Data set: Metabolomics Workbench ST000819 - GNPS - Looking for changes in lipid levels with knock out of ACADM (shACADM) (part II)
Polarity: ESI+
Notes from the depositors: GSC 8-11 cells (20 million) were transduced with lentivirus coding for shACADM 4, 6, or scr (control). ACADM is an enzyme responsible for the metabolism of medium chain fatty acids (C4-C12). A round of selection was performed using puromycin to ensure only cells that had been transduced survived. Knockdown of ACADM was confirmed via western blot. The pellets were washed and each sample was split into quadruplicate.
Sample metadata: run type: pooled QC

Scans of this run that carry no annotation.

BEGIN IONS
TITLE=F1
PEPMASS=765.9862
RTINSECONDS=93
765.9850 34
518.3198 100
459.2449 22
END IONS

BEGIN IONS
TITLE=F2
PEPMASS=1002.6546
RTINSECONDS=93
1002.6536 100
992.6680 2
991.6670 57
534.2954 4
518.3192 9
496.3372 15
END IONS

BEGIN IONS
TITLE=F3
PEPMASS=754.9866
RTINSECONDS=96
754.9874 30
518.3206 100
496.3383 71
478.3278 5
459.2471 14
184.0721 5
104.1068 3
END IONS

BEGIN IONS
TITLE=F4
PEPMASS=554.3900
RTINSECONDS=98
554.3918 13
496.3374 100
478.3271 9
184.0714 13
104.1062 3
END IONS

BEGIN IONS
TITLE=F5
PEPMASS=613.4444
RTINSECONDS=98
613.4521 77
578.4798 20
498.3488 4
497.3436 5
496.3361 100
478.3267 7
184.0721 12
104.1054 3
END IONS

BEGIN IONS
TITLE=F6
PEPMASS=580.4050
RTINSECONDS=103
580.4064 15
522.3535 100
504.3453 8
184.0731 12
END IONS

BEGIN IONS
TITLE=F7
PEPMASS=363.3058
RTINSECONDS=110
346.2770 3
346.0157 8
345.2784 4
345.2456 3
345.1905 3
328.2649 9
328.2483 8
328.2278 4
317.2260 4
304.2091 4
303.2164 100
302.0281 4
251.0465 83
220.0720 5
195.1217 21
175.0060 7
END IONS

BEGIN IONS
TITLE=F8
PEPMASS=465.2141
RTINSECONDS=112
448.3486 19
448.2198 6
447.3533 6
430.3343 7
412.3256 7
405.1869 5
403.2228 4
331.1461 58
313.1408 7
313.1263 5
299.1164 8
281.1028 6
259.0101 10
237.1642 25
235.1465 100
224.1708 4
223.1644 7
223.1487 11
220.1223 21
213.0521 10
197.0726 9
119.0852 6
END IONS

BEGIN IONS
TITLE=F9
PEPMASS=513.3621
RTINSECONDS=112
513.3629 100
496.4078 7
495.3531 8
478.3953 5
460.3870 2
457.1501 74
442.3769 3
186.0776 6
185.0753 5
184.0727 7
104.1079 2
END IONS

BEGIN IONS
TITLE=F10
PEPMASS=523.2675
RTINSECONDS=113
523.2640 8
521.6848 3
505.3477 57
446.2763 3
340.2928 5
185.0759 29
184.0732 100
125.0004 5
105.1111 6
104.1079 22
86.0980 3
59.0643 4
END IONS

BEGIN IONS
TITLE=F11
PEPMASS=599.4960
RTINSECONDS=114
599.4893 69
512.3563 6
319.1928 100
59.0633 9
END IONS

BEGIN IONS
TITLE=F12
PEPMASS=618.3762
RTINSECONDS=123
618.3726 100
531.2720 6
119.0859 2
88.1134 41
END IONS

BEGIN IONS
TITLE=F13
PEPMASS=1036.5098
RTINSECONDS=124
1036.5031 33
548.2972 50
547.2669 5
531.2714 100
506.3581 3
411.1786 3
397.1991 6
119.0856 3
END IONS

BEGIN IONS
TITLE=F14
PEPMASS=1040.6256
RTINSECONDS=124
1040.6224 29
510.3525 100
509.3770 15
508.3736 11
END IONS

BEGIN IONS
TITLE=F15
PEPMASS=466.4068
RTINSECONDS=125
449.3592 61
431.3517 91
423.2920 4
413.3421 67
403.3562 100
395.3332 5
393.0882 3
389.3403 8
385.3443 6
347.2911 3
333.2769 4
319.2626 5
307.2560 4
305.2466 4
299.2347 4
279.2314 33
255.2305 3
239.1490 7
189.1598 3
151.1113 3
145.0992 3
END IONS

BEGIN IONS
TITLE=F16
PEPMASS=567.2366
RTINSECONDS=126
567.2347 100
550.4379 3
549.4630 2
549.4369 4
532.4310 4
531.4467 2
509.3816 11
507.3443 1
507.3167 3
507.2657 1
489.3271 1
489.3059 1
447.2799 8
319.1989 3
291.1647 1
59.0632 14
END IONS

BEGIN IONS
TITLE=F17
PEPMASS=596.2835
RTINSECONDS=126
596.2825 100
579.4908 5
579.4575 5
579.4116 7
578.4839 38
561.4982 4
561.4667 11
561.4152 3
560.4749 23
543.4493 6
536.2773 9
536.1980 6
533.4572 4
525.4390 4
524.3735 4
448.3815 3
406.3803 8
392.3529 4
391.3632 4
280.2367 3
132.1350 4
88.1134 28
END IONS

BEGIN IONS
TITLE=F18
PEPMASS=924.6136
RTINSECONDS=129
924.6108 26
546.3522 3
531.2652 4
394.3509 100
377.3225 54
195.1215 24
END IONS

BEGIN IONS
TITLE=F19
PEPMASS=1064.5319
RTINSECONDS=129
1064.5399 44
1005.6406 5
1004.6354 6
1004.6006 11
1004.5285 16
1004.2874 5
576.3251 99
570.2375 8
562.3263 8
556.2615 6
553.2480 12
547.3541 4
546.3461 100
534.3862 52
534.3345 12
534.3008 13
533.3437 31
532.3360 23
531.2665 12
530.3651 5
524.3610 13
487.2789 8
END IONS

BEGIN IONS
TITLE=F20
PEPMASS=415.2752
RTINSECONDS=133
415.2783 11
355.2148 27
313.2058 3
295.1941 100
END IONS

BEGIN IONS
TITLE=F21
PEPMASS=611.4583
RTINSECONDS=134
594.4807 34
576.4658 40
558.4584 18
551.4287 89
540.4454 4
524.3695 100
506.3577 4
404.3572 5
355.2148 8
313.2065 4
295.1931 72
280.2348 9
279.2289 8
278.2153 3
277.2131 4
184.0708 11
END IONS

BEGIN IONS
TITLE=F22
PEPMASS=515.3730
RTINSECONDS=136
515.3687 100
498.4184 18
498.3708 2
497.4261 2
480.4078 6
462.3959 9
455.2975 4
455.1815 5
454.1748 2
452.4455 3
444.3893 2
434.3991 6
411.1700 3
395.2449 1
291.1909 4
273.1848 9
265.1793 7
265.1626 1
247.1648 11
237.1442 2
159.1206 1
59.0627 2
END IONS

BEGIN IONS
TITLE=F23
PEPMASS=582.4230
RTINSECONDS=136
582.4220 14
524.3679 100
506.3589 8
184.0726 11
END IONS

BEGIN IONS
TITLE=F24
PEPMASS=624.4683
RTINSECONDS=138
624.4648 27
589.4684 6
564.3295 8
562.3149 55
525.3723 43
524.3682 100
506.3653 5
506.2916 9
447.2187 3
184.0706 11
104.1076 5
END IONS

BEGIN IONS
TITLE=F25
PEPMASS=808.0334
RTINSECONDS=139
808.0281 33
546.3501 100
487.2770 19
END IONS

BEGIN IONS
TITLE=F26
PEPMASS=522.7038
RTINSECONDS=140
506.3575 40
505.4121 40
504.4063 57
504.3348 20
501.2924 13
468.3965 25
459.2167 17
184.0738 100
124.9969 7
104.1080 29
88.1119 4
END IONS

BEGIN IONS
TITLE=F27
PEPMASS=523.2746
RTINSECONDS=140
523.2689 100
506.4200 1
506.3620 7
505.4244 16
505.3915 2
505.3290 2
487.4102 4
469.4000 4
463.3036 2
463.2299 3
447.2831 4
403.2097 8
389.3461 1
331.1540 3
313.1447 1
279.2330 1
258.1140 1
235.1443 2
185.0787 3
184.0735 9
104.1083 2
59.0642 11
END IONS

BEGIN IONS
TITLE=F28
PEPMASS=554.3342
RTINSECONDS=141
554.3334 100
546.3481 50
537.4253 14
537.4023 11
537.1857 9
519.4488 3
519.4050 5
503.2460 7
501.3925 6
496.3728 11
496.3416 29
487.2762 13
478.3259 3
453.1885 4
433.1503 4
387.1993 3
371.0956 4
321.0312 4
279.2310 5
262.0755 4
184.0743 7
104.1069 15
END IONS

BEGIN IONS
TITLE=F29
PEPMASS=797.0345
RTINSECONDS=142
797.0335 33
546.3516 100
524.3699 69
506.3603 4
487.2777 14
184.0728 4
END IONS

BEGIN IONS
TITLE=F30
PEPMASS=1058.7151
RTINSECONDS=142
1058.7163 100
1047.7307 70
546.3503 10
524.3682 16
END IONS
